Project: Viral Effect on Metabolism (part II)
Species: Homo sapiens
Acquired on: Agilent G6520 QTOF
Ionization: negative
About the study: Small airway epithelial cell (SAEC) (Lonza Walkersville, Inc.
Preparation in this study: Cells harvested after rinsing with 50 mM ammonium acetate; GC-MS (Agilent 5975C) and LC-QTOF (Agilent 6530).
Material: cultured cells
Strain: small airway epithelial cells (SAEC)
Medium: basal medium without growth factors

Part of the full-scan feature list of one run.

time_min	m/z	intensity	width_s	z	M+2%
5.56	125.007	1.1e3	43	-	-
5.56	156.951	1.1e3	8	-	-
5.56	258.921	1.1e3	25	-	-
5.56	706.987	1.0e3	10	-	-
5.56	287.099	8.7e2	12	-	-
5.56	318.147	7.7e2	19	-	-
5.57	344.981	1.4e3	13	-	-
5.59	265.025	1.1e3	35	-	-
5.59	205.156	8.3e2	17	-	-
5.59	217.002	7.9e2	21	-	-
5.61	433.296	1.1e3	12	-	-
5.62	194.056	9.5e2	63	-	-
5.62	419.243	7.6e2	24	-	-
5.64	315.252	1.1e3	141	-	-
5.64	305.028	7.9e2	8	-	-
5.66	416.267	7.5e2	12	-	-
5.67	257.044	1.0e3	9	-	-
5.69	174.956	1.4e3	79	-	-
5.69	334.141	7.6e2	9	-	-
5.71	134.972	1.2e3	43	-	-
5.71	291.100	9.7e2	14	-	-
5.71	388.815	9.7e2	40	-	-
5.71	316.063	8.9e2	19	-	-
5.72	210.925	1.3e3	12	-	-
5.72	263.103	8.6e2	11	-	-
5.72	419.235	8.0e2	41	-	-
5.76	248.048	1.6e3	18	-	-
5.76	339.197	1.2e3	42	-	-
5.76	908.053	9.3e2	349	-	-
5.77	194.935	1.4e3	10	-	-
5.77	307.012	1.2e3	17	-	-
5.77	158.126	9.3e2	25	-	-
5.79	691.976	7.8e2	38	-	-
5.81	248.051	1.6e3	31	-	-
5.81	276.049	1.1e3	75	-	-
5.81	351.092	9.7e2	19	-	-
5.81	205.159	7.8e2	20	-	-
5.82	233.001	1.7e3	16	-	-
5.82	327.015	1.3e3	35	-	-
5.82	277.048	7.9e2	15	-	-
5.84	268.155	1.2e3	25	-	-
5.84	344.986	1.1e3	10	-	-
5.84	293.177	7.7e2	12	-	-
5.86	433.294	1.2e3	23	-	-
5.86	448.261	8.1e2	53	-	-
5.86	257.154	7.8e2	14	-	-
5.87	194.906	1.4e3	24	-	-
5.87	114.926	8.1e2	14	-	-
5.91	258.919	9.8e2	9	-	-
5.91	289.077	9.3e2	10	-	-
5.91	334.140	8.0e2	26	-	-
5.92	341.031	9.6e2	7	-	-
5.92	423.092	8.2e2	18	-	-
5.96	263.099	9.0e2	13	-	-
5.99	262.074	1.3e3	70	-	-
5.99	265.024	1.1e3	6	-	-
5.99	244.984	9.3e2	60	-	-
5.99	194.055	9.2e2	7	-	-
6.01	291.102	9.6e2	12	-	-
6.01	447.269	9.1e2	29	-	-
6.01	217.006	8.7e2	44	-	-
6.01	116.074	8.4e2	20	-	-
6.02	257.045	9.9e2	13	-	-
6.04	110.977	1.3e3	14	-	-
6.04	341.027	1.1e3	21	-	-
6.04	174.955	1.1e3	25	-	-
6.04	316.061	9.5e2	22	-	-
6.04	126.905	7.6e2	15	-	-
6.07	269.246	1.3e3	69	-	-
6.07	347.009	1.2e3	9	-	-
6.07	265.028	1.0e3	9	-	-
6.07	205.160	8.6e2	46	-	-
6.07	196.994	8.0e2	13	-	-
6.09	186.974	9.9e2	59	-	-
6.09	352.854	9.4e2	9	-	-
6.11	984.997	9.9e2	145	-	-
6.11	228.203	8.5e2	15	-	-
6.12	250.033	7.9e2	9	-	-
6.14	334.145	8.6e2	21	-	-
6.14	365.108	8.4e2	44	-	-
6.16	248.047	1.8e3	10	-	-
6.16	307.016	1.3e3	21	-	-
6.16	183.006	1.2e3	20	-	-
6.16	388.813	9.4e2	11	-	-
6.16	271.011	8.0e2	9	-	-
6.17	156.951	1.0e3	24	-	-
6.19	210.926	1.1e3	8	-	-
6.19	286.910	1.1e3	19	-	-
6.21	351.094	1.3e3	70	-	-
6.21	293.177	1.2e3	28	-	-
6.21	135.031	1.1e3	8	-	-
6.21	305.032	8.5e2	18	-	-
6.21	312.988	8.1e2	20	-	-
6.22	194.985	1.2e3	99	-	-
6.22	263.101	9.2e2	13	-	-
6.22	135.034	8.3e2	34	-	-
6.22	276.051	7.9e2	12	-	-
6.24	286.100	1.8e3	12	-	-
6.24	265.022	1.1e3	10	-	-
6.24	344.987	1.0e3	25	-	-
